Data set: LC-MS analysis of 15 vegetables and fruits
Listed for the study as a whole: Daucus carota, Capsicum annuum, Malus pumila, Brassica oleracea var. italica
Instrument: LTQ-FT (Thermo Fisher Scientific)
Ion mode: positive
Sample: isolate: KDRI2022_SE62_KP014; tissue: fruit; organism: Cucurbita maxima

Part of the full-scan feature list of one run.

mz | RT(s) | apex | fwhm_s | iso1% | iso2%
203.223 | 500 | 1.4e5 | 23 | 10 | -
468.433 | 500 | 6.0e4 | 26 | 25 | -
539.932 | 571 | 1.1e5 | 22 | - | -
537.935 | 571 | 1.1e5 | 24 | - | -
426.953 | 571 | 8.0e4 | 28 | - | -
327.984 | 571 | 7.8e4 | 28 | - | -
265.015 | 574 | 9.7e5 | 32 | 29 | 27
423.954 | 574 | 2.3e5 | 32 | - | -
425.952 | 574 | 1.6e5 | 28 | - | -
218.983 | 574 | 1.4e5 | 28 | - | -
151.035 | 574 | 1.4e5 | 28 | - | -
146.030 | 574 | 8.9e4 | 24 | - | -
584.892 | 574 | 6.5e4 | 28 | - | -
309.973 | 574 | 6.1e4 | 28 | - | -
585.895 | 574 | 5.3e4 | 21 | - | -
241.999 | 578 | 5.1e5 | 32 | 27 | 31
192.061 | 578 | 3.2e5 | 32 | - | -
257.977 | 578 | 2.8e5 | 21 | - | -
677.018 | 578 | 2.1e5 | 24 | - | -
675.747 | 578 | 2.0e5 | 28 | - | -
750.201 | 578 | 1.7e5 | 28 | - | -
424.955 | 578 | 1.7e5 | 24 | - | -
612.645 | 578 | 1.6e5 | 21 | - | -
674.479 | 578 | 1.6e5 | 28 | - | -
197.040 | 578 | 1.6e5 | 32 | - | -
747.088 | 578 | 1.5e5 | 24 | - | -
748.640 | 578 | 1.4e5 | 32 | - | -
843.096 | 578 | 1.3e5 | 24 | - | -
671.963 | 578 | 1.3e5 | 21 | - | -
169.046 | 578 | 1.3e5 | 32 | - | -
964.827 | 578 | 1.1e5 | 24 | - | -
439.932 | 578 | 1.1e5 | 21 | - | -
615.791 | 578 | 1.0e5 | 28 | - | -
538.935 | 578 | 1.0e5 | 24 | - | -
967.421 | 578 | 9.1e4 | 32 | - | -
234.961 | 578 | 7.8e4 | 17 | - | -
441.930 | 578 | 7.1e4 | 17 | - | -
371.959 | 578 | 6.9e4 | 24 | - | -
751.769 | 578 | 6.5e4 | 36 | - | -
611.606 | 578 | 6.0e4 | 39 | - | -
